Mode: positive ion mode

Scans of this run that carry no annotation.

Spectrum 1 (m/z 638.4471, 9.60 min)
(95.089 3)
(111.072 2)
(145.100 2)
(173.083 2)
(181.093 2)
(283.264 4)
(569.389 3)
(610.489 3)
(635.435 5)
(635.500 2)
(635.975 8)
(636.341 2)
(636.471 6)
(638.445 100)

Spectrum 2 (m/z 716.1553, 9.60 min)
(101.085 7)
(117.089 12)
(175.132 9)
(366.738 8)
(387.243 9)
(478.433 8)
(527.316 7)
(660.463 13)
(693.290 8)
(713.501 8)
(714.423 8)
(714.496 12)
(714.530 9)
(716.145 100)

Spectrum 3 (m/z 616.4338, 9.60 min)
(225.930 24)
(245.938 42)
(267.942 22)
(287.946 32)
(289.942 23)
(290.926 28)
(331.955 27)
(393.968 34)
(413.972 31)
(475.990 25)
(477.987 27)
(540.007 60)
(558.008 22)
(616.435 100)

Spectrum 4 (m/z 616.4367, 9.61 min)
(246.919 16)
(269.933 23)
(287.950 19)
(289.945 19)
(311.946 20)
(331.950 21)
(351.957 21)
(393.967 26)
(413.975 20)
(415.969 20)
(475.993 36)
(540.007 42)
(558.019 32)
(616.434 100)

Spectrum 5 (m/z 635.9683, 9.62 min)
(157.102 26)
(175.096 23)
(251.188 25)
(283.267 67)
(322.164 25)
(367.252 27)
(393.259 32)
(524.214 28)
(602.958 31)
(608.760 25)
(633.457 100)
(633.554 53)
(633.776 26)
(635.972 56)

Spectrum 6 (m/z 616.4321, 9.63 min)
(243.940 12)
(245.936 14)
(274.933 11)
(287.947 23)
(289.944 23)
(331.947 14)
(351.958 15)
(393.969 13)
(413.974 18)
(475.989 17)
(477.987 12)
(540.004 24)
(558.014 17)
(616.435 100)

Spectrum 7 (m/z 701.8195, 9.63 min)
(99.087 10)
(101.094 14)
(117.093 15)
(214.139 10)
(244.161 10)
(247.823 10)
(325.209 12)
(327.903 12)
(338.199 11)
(421.413 11)
(583.095 12)
(616.941 10)
(699.565 11)
(701.817 100)

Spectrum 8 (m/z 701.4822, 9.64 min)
(115.073 12)
(117.090 14)
(197.092 9)
(206.134 9)
(254.168 9)
(301.702 9)
(347.224 9)
(347.243 10)
(351.215 14)
(407.376 9)
(561.339 9)
(698.950 11)
(699.959 9)
(701.477 100)

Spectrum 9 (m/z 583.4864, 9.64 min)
(117.088 26)
(145.101 34)
(252.981 28)
(282.278 84)
(287.124 23)
(329.166 38)
(391.973 26)
(408.955 30)
(418.286 26)
(434.201 40)
(527.002 26)
(558.015 100)
(580.280 26)
(581.372 24)

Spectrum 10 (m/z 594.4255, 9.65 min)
(136.107 4)
(163.109 4)
(173.054 4)
(267.168 5)
(283.284 7)
(339.345 5)
(382.969 5)
(435.227 6)
(587.893 6)
(591.144 6)
(591.388 5)
(591.603 14)
(592.601 7)
(594.421 100)

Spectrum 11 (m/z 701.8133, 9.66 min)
(117.092 12)
(166.127 8)
(175.134 14)
(215.147 15)
(248.190 10)
(267.211 10)
(282.846 8)
(293.180 10)
(447.271 9)
(501.353 8)
(698.579 16)
(699.510 14)
(700.047 9)
(701.808 100)

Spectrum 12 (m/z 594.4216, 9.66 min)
(242.982 9)
(249.147 9)
(281.297 13)
(283.264 12)
(291.803 9)
(334.209 8)
(351.753 11)
(535.419 9)
(577.551 8)
(590.592 9)
(591.456 9)
(591.592 31)
(591.950 15)
(594.424 100)

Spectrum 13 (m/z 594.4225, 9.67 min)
(99.040 4)
(123.040 5)
(173.073 4)
(190.901 4)
(220.125 5)
(310.314 6)
(312.334 5)
(367.220 5)
(566.737 5)
(591.398 15)
(591.599 17)
(591.933 6)
(592.596 7)
(594.422 100)

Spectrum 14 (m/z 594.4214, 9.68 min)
(123.042 7)
(173.135 5)
(177.119 4)
(180.873 5)
(282.298 4)
(283.250 5)
(283.283 7)
(310.312 10)
(315.299 5)
(424.064 6)
(549.022 4)
(591.602 10)
(592.614 6)
(594.421 100)

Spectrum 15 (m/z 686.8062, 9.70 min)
(109.100 14)
(117.092 16)
(137.106 14)
(139.073 16)
(175.128 16)
(273.186 14)
(403.247 17)
(492.330 12)
(496.316 17)
(683.483 15)
(683.544 22)
(684.473 12)
(684.525 13)
(686.803 100)

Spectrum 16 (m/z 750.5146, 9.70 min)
(123.043 13)
(194.118 10)
(255.236 10)
(311.881 11)
(416.271 12)
(417.320 9)
(446.278 11)
(603.560 10)
(719.486 11)
(746.497 10)
(746.834 10)
(747.849 11)
(748.651 13)
(750.514 100)

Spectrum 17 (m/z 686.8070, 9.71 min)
(117.091 12)
(175.119 10)
(186.133 9)
(305.875 9)
(325.225 11)
(337.216 14)
(380.249 9)
(403.249 15)
(632.768 12)
(681.141 11)
(682.969 12)
(683.503 14)
(684.536 10)
(686.804 100)

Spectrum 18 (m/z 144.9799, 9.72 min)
(121.965 100)
(123.964 5)
(131.960 37)
(132.964 1)
(133.959 1)
(144.981 25)

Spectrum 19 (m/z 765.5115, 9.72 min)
(101.064 16)
(116.080 14)
(233.176 14)
(233.968 11)
(311.293 12)
(466.306 11)
(467.315 16)
(493.655 13)
(501.321 12)
(583.883 13)
(761.690 11)
(762.526 17)
(762.572 13)
(765.521 100)

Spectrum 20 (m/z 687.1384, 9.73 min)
(108.082 10)
(117.088 12)
(157.124 11)
(264.199 10)
(283.261 11)
(305.872 12)
(311.897 10)
(445.274 13)
(680.474 11)
(685.143 10)
(685.437 56)
(685.512 13)
(685.563 12)
(687.139 100)

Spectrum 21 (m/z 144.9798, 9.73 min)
(121.965 100)
(123.964 4)
(131.961 40)
(132.968 2)
(144.981 35)

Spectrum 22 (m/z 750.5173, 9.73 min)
(80.956 45)
(123.039 45)
(137.106 55)
(305.874 45)
(310.195 52)
(351.733 58)
(394.302 56)
(463.344 61)
(543.616 48)
(682.479 45)
(718.096 48)
(747.535 71)
(748.188 91)
(748.519 100)

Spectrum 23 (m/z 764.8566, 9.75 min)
(157.123 13)
(175.131 27)
(186.127 18)
(276.994 13)
(279.854 17)
(397.068 13)
(496.338 19)
(532.026 14)
(594.416 14)
(648.105 14)
(686.819 17)
(751.549 15)
(762.525 22)
(764.850 100)

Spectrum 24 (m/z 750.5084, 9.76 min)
(187.079 7)
(295.205 6)
(331.225 6)
(393.260 5)
(402.280 6)
(435.300 6)
(604.398 6)
(621.425 5)
(693.518 6)
(747.515 7)
(747.563 8)
(748.525 14)
(748.857 8)
(750.507 100)

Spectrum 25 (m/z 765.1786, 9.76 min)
(100.093 8)
(109.102 8)
(244.168 8)
(247.828 9)
(331.212 10)
(383.254 14)
(397.293 15)
(554.384 12)
(623.753 11)
(648.112 9)
(737.482 10)
(763.507 9)
(763.616 9)
(765.181 100)

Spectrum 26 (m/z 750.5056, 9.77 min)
(195.806 7)
(244.160 6)
(313.193 6)
(404.264 7)
(538.867 7)
(630.126 6)
(669.334 7)
(716.569 7)
(737.496 6)
(747.495 7)
(747.533 13)
(748.531 9)
(748.850 8)
(750.511 100)

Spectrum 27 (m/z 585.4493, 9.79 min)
(91.049 3)
(99.079 3)
(123.040 5)
(155.083 3)
(291.111 3)
(311.310 4)
(319.135 3)
(341.041 3)
(493.982 3)
(558.018 6)
(582.492 5)
(583.417 5)
(583.470 4)
(585.450 100)

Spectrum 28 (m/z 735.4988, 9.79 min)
(173.080 43)
(174.080 12)
(186.139 18)
(233.180 12)
(282.275 20)
(303.212 10)
(495.312 11)
(675.560 12)
(711.474 12)
(716.799 17)
(732.963 21)
(733.503 29)
(733.849 19)
(735.499 100)

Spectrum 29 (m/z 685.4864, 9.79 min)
(83.089 45)
(186.121 71)
(186.997 44)
(247.829 55)
(295.096 44)
(364.249 45)
(445.288 51)
(494.004 42)
(668.205 51)
(679.472 59)
(681.754 100)
(682.329 56)
(682.451 83)
(683.339 44)

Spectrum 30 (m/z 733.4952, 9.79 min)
(165.102 45)
(173.083 100)
(251.072 67)
(267.180 56)
(367.279 45)
(395.258 45)
(421.029 50)
(585.417 52)
(586.414 48)
(693.016 47)
(718.252 55)
(718.779 56)
(730.829 68)
(731.524 80)

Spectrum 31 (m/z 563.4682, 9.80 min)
(173.081 10)
(191.103 23)
(209.117 100)
(237.112 66)
(246.028 10)
(281.296 64)
(282.276 15)
(293.179 18)
(305.949 11)
(507.407 34)
(508.410 18)
(561.050 11)
(561.398 40)
(563.464 12)

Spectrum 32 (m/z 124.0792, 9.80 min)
(83.060 100)
(84.052 34)
(116.973 16)

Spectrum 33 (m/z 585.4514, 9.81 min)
(97.064 3)
(123.042 3)
(203.181 3)
(265.956 4)
(280.158 3)
(371.961 3)
(494.295 4)
(558.005 5)
(575.370 4)
(577.605 3)
(582.485 5)
(583.277 3)
(583.326 3)
(585.448 100)

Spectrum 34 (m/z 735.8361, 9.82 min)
(99.081 11)
(175.134 10)
(196.076 11)
(245.846 10)
(294.710 10)
(395.237 11)
(687.210 9)
(732.507 11)
(732.557 15)
(733.490 15)
(733.545 10)
(733.837 10)
(734.170 10)
(735.834 100)

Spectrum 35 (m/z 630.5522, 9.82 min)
(173.070 5)
(205.134 6)
(215.137 6)
(291.150 6)
(296.799 6)
(298.156 6)
(399.009 6)
(450.241 6)
(461.118 6)
(576.453 5)
(613.549 11)
(613.598 10)
(627.162 7)
(630.558 100)

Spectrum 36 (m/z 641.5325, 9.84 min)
(83.088 8)
(143.032 10)
(195.103 11)
(237.031 7)
(309.177 8)
(403.033 11)
(470.218 9)
(637.913 10)
(638.174 13)
(638.415 10)
(638.965 9)
(639.450 7)
(639.508 24)
(641.531 100)

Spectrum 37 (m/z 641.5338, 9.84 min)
(87.041 5)
(210.135 4)
(273.190 4)
(281.255 5)
(303.155 5)
(514.404 4)
(539.012 4)
(599.260 4)
(637.917 8)
(638.173 5)
(638.428 8)
(639.443 5)
(639.524 7)
(641.532 100)

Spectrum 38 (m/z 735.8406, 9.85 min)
(99.077 11)
(185.144 7)
(200.160 7)
(255.224 7)
(267.175 7)
(389.251 7)
(394.920 6)
(670.410 6)
(679.450 7)
(731.838 7)
(733.516 9)
(733.981 14)
(734.189 9)
(735.830 100)

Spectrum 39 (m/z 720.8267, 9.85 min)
(177.093 10)
(302.964 12)
(353.260 20)
(518.330 13)
(633.645 10)
(640.333 11)
(667.706 10)
(679.946 11)
(706.729 11)
(710.196 13)
(717.230 10)
(717.998 22)
(719.207 12)
(720.825 100)

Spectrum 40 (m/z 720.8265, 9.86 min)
(82.029 7)
(166.126 7)
(183.091 6)
(257.003 9)
(353.271 12)
(371.740 7)
(387.237 6)
(411.137 7)
(709.459 6)
(717.741 6)
(718.487 8)
(718.996 11)
(719.172 7)
(720.823 100)

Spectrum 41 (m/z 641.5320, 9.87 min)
(193.121 2)
(245.038 2)
(305.112 2)
(316.097 2)
(395.267 2)
(442.437 2)
(597.219 2)
(625.035 2)
(627.386 2)
(638.342 2)
(638.504 2)
(638.926 3)
(639.312 3)
(641.535 100)

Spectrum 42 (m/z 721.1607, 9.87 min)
(99.076 10)
(166.124 10)
(232.049 9)
(297.854 12)
(298.878 10)
(323.048 9)
(359.241 9)
(622.410 8)
(639.377 9)
(663.476 9)
(685.412 12)
(718.498 11)
(719.040 12)
(721.157 100)

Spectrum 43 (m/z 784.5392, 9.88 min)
(108.079 10)
(533.828 11)
(660.111 14)
(759.268 12)
(767.245 12)
(767.315 11)
(769.021 10)
(780.622 11)
(781.534 10)
(781.611 15)
(781.790 19)
(782.553 10)
(782.639 10)
(784.535 100)

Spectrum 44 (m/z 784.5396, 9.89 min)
(233.177 14)
(305.211 10)
(311.285 9)
(370.845 12)
(381.186 9)
(497.295 9)
(675.452 9)
(727.416 9)
(736.151 9)
(781.310 11)
(781.619 15)
(782.240 11)
(782.552 11)
(784.536 100)

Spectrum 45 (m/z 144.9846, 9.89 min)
(121.965 100)
(122.970 2)
(123.963 3)
(131.961 34)
(133.957 2)
(144.981 25)

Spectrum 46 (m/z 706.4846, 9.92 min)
(157.121 11)
(186.085 10)
(186.122 14)
(380.747 9)
(438.298 15)
(460.756 10)
(647.442 12)
(701.602 10)
(703.444 9)
(703.550 14)
(704.161 9)
(704.455 9)
(704.498 12)
(706.483 100)

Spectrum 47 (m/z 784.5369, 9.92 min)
(101.073 7)
(117.088 7)
(174.069 8)
(279.164 7)
(285.178 7)
(291.856 9)
(381.189 7)
(442.231 8)
(713.731 7)
(779.159 8)
(781.541 10)
(782.037 13)
(782.553 27)
(784.539 100)

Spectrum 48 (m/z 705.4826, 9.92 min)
(82.945 39)
(165.053 38)
(173.075 33)
(175.133 52)
(201.129 49)
(217.081 38)
(380.243 33)
(525.851 37)
(563.372 37)
(688.950 39)
(701.794 53)
(701.974 44)
(702.536 52)
(703.512 100)

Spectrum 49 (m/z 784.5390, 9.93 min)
(81.032 6)
(115.071 6)
(281.844 7)
(401.935 6)
(505.337 6)
(642.453 6)
(704.542 6)
(722.840 5)
(744.480 6)
(781.581 6)
(782.067 6)
(782.550 14)
(782.611 11)
(784.534 100)

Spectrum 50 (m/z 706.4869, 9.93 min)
(175.130 11)
(177.120 12)
(233.174 9)
(279.187 11)
(322.222 11)
(325.220 10)
(380.249 10)
(435.287 12)
(447.299 17)
(517.445 11)
(699.486 15)
(702.651 10)
(703.450 10)
(706.486 100)

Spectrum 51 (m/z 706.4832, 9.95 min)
(282.292 9)
(322.209 10)
(377.924 10)
(398.284 13)
(409.268 10)
(422.805 10)
(621.409 12)
(641.435 13)
(652.716 12)
(663.671 12)
(703.500 13)
(704.102 12)
(704.509 19)
(706.483 100)

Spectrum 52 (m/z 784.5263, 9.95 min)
(159.146 7)
(253.853 7)
(295.112 7)
(388.239 6)
(566.352 6)
(707.497 7)
(721.208 6)
(774.715 7)
(781.044 6)
(781.516 10)
(782.062 9)
(782.552 11)
(782.881 6)
(784.535 100)

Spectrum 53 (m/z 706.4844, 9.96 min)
(132.981 5)
(163.076 6)
(267.172 12)
(273.186 14)
(380.247 6)
(399.450 6)
(438.782 8)
(505.345 6)
(622.419 6)
(661.445 5)
(701.685 6)
(703.653 6)
(704.511 7)
(706.484 100)

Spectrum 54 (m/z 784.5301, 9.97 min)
(171.009 12)
(222.975 8)
(335.218 9)
(370.752 10)
(555.851 10)
(735.496 9)
(755.530 10)
(781.172 10)
(781.552 14)
(781.775 9)
(782.031 14)
(782.555 10)
(782.873 12)
(784.534 100)

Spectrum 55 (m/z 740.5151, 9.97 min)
(101.074 15)
(210.087 10)
(224.887 9)
(563.370 9)
(710.044 11)
(711.237 11)
(714.798 14)
(720.825 9)
(721.166 14)
(721.483 9)
(733.391 10)
(737.499 14)
(738.500 9)
(740.508 100)

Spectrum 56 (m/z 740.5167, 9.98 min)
(101.097 9)
(200.951 9)
(205.078 10)
(280.167 11)
(311.293 15)
(345.001 11)
(369.253 10)
(425.247 9)
(485.351 11)
(571.424 10)
(682.581 10)
(731.589 10)
(736.124 9)
(740.517 100)

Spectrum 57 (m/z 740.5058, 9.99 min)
(123.044 58)
(211.103 58)
(510.057 62)
(601.064 60)
(612.320 60)
(678.497 58)
(697.505 68)
(720.816 54)
(721.154 74)
(721.491 100)
(721.830 54)
(733.728 56)
(737.580 60)
(738.746 86)

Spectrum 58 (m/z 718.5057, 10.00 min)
(87.046 18)
(492.281 20)
(503.312 14)
(605.405 20)
(659.422 17)
(663.468 20)
(686.457 15)
(699.971 16)
(715.601 25)
(716.025 20)
(716.522 26)
(716.610 14)
(716.641 13)
(718.503 100)

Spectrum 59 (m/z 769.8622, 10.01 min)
(157.119 17)
(312.757 13)
(322.207 15)
(371.257 14)
(571.354 13)
(576.416 21)
(731.324 15)
(766.543 18)
(766.809 15)
(767.529 34)
(767.779 33)
(768.032 89)
(768.293 29)
(769.852 100)

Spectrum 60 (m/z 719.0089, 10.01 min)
(243.161 15)
(305.167 17)
(319.085 12)
(325.236 16)
(340.222 14)
(383.131 13)
(416.778 15)
(663.451 19)
(679.460 18)
(716.015 23)
(716.523 32)
(716.626 25)
(717.477 20)
(719.004 100)

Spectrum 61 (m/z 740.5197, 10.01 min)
(80.949 8)
(96.922 9)
(185.111 8)
(251.175 11)
(279.194 10)
(325.162 12)
(674.456 9)
(679.908 11)
(685.443 13)
(737.478 12)
(738.477 11)
(738.513 13)
(738.814 8)
(740.509 100)

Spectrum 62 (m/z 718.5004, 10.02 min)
(211.096 10)
(215.021 8)
(311.295 9)
(378.924 15)
(423.215 8)
(439.289 8)
(495.268 10)
(607.411 8)
(654.846 8)
(663.434 10)
(663.476 8)
(698.526 11)
(716.530 14)
(718.507 100)

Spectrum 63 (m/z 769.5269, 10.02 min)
(215.148 14)
(335.073 14)
(377.941 15)
(532.355 23)
(545.676 20)
(672.689 13)
(711.537 14)
(724.663 15)
(766.521 31)
(767.534 50)
(767.588 20)
(767.676 13)
(767.775 94)
(769.523 100)

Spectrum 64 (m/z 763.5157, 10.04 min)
(101.069 100)
(149.137 6)
(177.125 6)
(365.997 6)
(437.153 6)
(609.434 6)
(688.218 7)
(706.143 7)
(706.496 7)
(718.478 6)
(760.560 7)
(760.651 7)
(761.548 8)
(761.573 10)

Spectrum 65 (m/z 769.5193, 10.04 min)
(101.068 40)
(103.071 17)
(342.217 14)
(346.159 12)
(397.227 16)
(446.788 12)
(454.970 15)
(473.984 12)
(589.945 14)
(699.412 12)
(706.817 12)
(767.627 16)
(767.780 73)
(769.516 100)

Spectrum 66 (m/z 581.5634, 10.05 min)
(88.091 8)
(282.280 100)
(283.280 51)
(284.903 8)
(325.321 14)
(326.309 19)
(327.310 20)
(343.332 32)
(344.334 19)
(373.744 7)
(391.192 9)
(563.550 26)
(579.458 8)
(581.569 98)

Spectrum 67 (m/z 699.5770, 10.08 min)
(97.064 3)
(186.125 4)
(217.110 3)
(254.057 3)
(349.285 3)
(380.249 9)
(389.270 3)
(679.475 4)
(695.963 4)
(696.485 21)
(696.992 15)
(697.487 12)
(697.993 7)
(699.576 100)

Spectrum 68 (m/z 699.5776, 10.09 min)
(157.118 2)
(169.033 2)
(186.125 2)
(306.201 3)
(325.221 2)
(389.251 3)
(409.269 6)
(409.765 2)
(496.337 2)
(696.482 26)
(696.988 9)
(697.500 6)
(698.002 3)
(699.575 100)

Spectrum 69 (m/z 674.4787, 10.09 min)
(113.132 6)
(117.086 5)
(295.210 6)
(311.243 6)
(417.310 7)
(505.214 6)
(506.970 6)
(603.548 20)
(603.587 9)
(604.550 6)
(605.500 6)
(659.446 6)
(671.481 7)
(674.475 100)

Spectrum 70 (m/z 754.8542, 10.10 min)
(309.968 17)
(430.712 16)
(495.312 14)
(495.347 16)
(532.830 14)
(663.029 14)
(665.441 14)
(685.468 26)
(706.717 15)
(740.515 20)
(747.508 15)
(747.860 15)
(753.023 22)
(754.846 100)

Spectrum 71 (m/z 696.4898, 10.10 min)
(135.123 21)
(206.135 28)
(268.004 17)
(306.211 22)
(307.697 18)
(380.237 25)
(421.158 19)
(438.283 20)
(526.861 18)
(678.717 19)
(693.285 33)
(693.489 27)
(694.492 17)
(696.480 100)

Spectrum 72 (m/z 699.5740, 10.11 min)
(186.121 2)
(215.141 2)
(233.173 3)
(365.127 2)
(533.153 1)
(554.374 2)
(628.087 1)
(696.490 13)
(696.991 12)
(697.329 2)
(697.497 7)
(697.654 2)
(697.994 2)
(699.577 100)

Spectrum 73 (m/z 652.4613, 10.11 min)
(222.149 9)
(250.951 9)
(264.269 17)
(311.272 9)
(360.757 9)
(369.037 9)
(379.181 11)
(445.291 9)
(533.320 9)
(585.450 9)
(649.452 25)
(649.984 13)
(650.472 16)
(652.465 100)

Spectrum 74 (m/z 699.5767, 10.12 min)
(81.031 2)
(117.087 2)
(233.173 3)
(273.181 1)
(313.200 3)
(583.397 1)
(583.903 2)
(640.640 2)
(696.488 10)
(696.991 16)
(697.143 1)
(697.474 3)
(697.987 2)
(699.574 100)

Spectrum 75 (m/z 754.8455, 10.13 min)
(87.041 9)
(175.129 7)
(292.226 6)
(321.891 8)
(532.851 6)
(545.358 5)
(630.463 8)
(689.485 5)
(706.480 5)
(743.416 14)
(752.047 5)
(752.982 7)
(753.216 7)
(754.845 100)

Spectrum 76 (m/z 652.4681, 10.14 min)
(90.976 9)
(121.091 8)
(164.025 7)
(190.905 9)
(217.107 6)
(264.253 13)
(279.125 7)
(281.094 7)
(311.289 8)
(648.185 10)
(649.397 10)
(649.438 23)
(649.612 10)
(652.465 100)

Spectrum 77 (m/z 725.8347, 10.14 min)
(167.049 8)
(317.179 8)
(336.124 7)
(677.470 7)
(685.435 100)
(686.444 29)
(687.451 16)
(691.056 8)
(706.111 8)
(706.160 11)
(723.158 9)
(723.545 10)
(724.178 8)
(725.831 42)

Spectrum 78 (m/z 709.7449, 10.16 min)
(99.078 7)
(269.143 6)
(301.176 6)
(394.762 7)
(450.381 6)
(554.375 6)
(706.150 49)
(706.485 100)
(706.822 35)
(707.144 28)
(707.438 6)
(707.481 6)
(707.517 7)
(709.740 36)

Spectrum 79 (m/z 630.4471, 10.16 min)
(154.970 5)
(173.083 11)
(207.096 8)
(213.106 7)
(257.122 5)
(330.882 7)
(337.110 7)
(502.221 5)
(570.128 5)
(618.617 6)
(626.984 6)
(628.033 6)
(628.539 6)
(630.453 100)

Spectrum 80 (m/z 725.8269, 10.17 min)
(261.075 16)
(339.065 14)
(561.327 15)
(594.111 15)
(667.365 20)
(685.432 100)
(686.433 50)
(687.436 16)
(706.479 18)
(706.805 16)
(719.940 17)
(723.179 16)
(724.238 15)
(725.827 47)

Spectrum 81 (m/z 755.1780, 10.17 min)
(296.864 12)
(420.280 14)
(424.268 13)
(427.001 10)
(453.302 12)
(570.088 13)
(598.418 13)
(641.467 11)
(686.231 12)
(732.573 12)
(740.132 11)
(747.584 11)
(753.520 22)
(755.183 100)

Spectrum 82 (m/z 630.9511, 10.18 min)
(124.043 17)
(150.044 18)
(161.100 15)
(173.081 21)
(180.106 16)
(193.080 14)
(207.100 20)
(349.320 16)
(372.095 14)
(412.243 17)
(587.276 20)
(601.930 15)
(627.766 17)
(630.950 100)

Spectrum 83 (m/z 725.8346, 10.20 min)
(215.150 8)
(363.934 8)
(685.436 45)
(686.442 35)
(709.981 7)
(710.483 11)
(722.506 9)
(723.434 8)
(723.607 9)
(723.718 11)
(723.845 9)
(723.993 12)
(724.173 8)
(725.831 100)

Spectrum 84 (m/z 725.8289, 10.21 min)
(227.809 7)
(286.862 8)
(467.331 12)
(685.433 60)
(686.441 33)
(687.427 11)
(710.239 8)
(721.204 8)
(722.529 8)
(722.939 11)
(723.359 8)
(723.945 8)
(723.985 12)
(725.834 100)

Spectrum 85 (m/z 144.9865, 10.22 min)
(103.956 2)
(116.967 1)
(121.965 100)
(122.969 2)
(123.964 3)
(131.960 37)
(132.963 1)
(133.960 2)

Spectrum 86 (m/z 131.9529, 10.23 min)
(103.950 4)
(121.966 100)

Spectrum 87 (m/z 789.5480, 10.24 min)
(85.068 12)
(157.115 15)
(201.128 15)
(273.834 13)
(295.098 14)
(393.333 11)
(424.282 14)
(469.732 12)
(533.845 12)
(544.466 11)
(740.165 20)
(786.633 13)
(787.246 16)
(789.538 100)

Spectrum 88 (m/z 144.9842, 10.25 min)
(103.955 1)
(121.965 100)
(122.967 2)
(123.964 3)
(131.961 34)
(133.959 1)
(144.981 34)

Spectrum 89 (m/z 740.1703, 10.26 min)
(150.065 8)
(179.068 8)
(205.032 8)
(247.824 9)
(311.156 10)
(372.230 8)
(401.935 7)
(525.345 8)
(695.973 9)
(732.838 18)
(737.501 8)
(738.312 13)
(738.516 15)
(740.169 100)

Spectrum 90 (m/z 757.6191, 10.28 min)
(111.047 6)
(184.974 6)
(217.111 7)
(478.923 6)
(586.520 6)
(671.472 8)
(754.013 6)
(754.668 6)
(755.181 6)
(755.429 6)
(755.530 7)
(755.591 6)
(755.851 13)
(757.614 100)

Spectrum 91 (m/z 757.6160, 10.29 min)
(267.186 4)
(303.089 5)
(307.703 4)
(320.212 4)
(332.999 4)
(353.071 3)
(387.235 4)
(496.337 4)
(503.108 3)
(691.020 4)
(754.864 12)
(755.508 5)
(755.586 6)
(757.620 100)
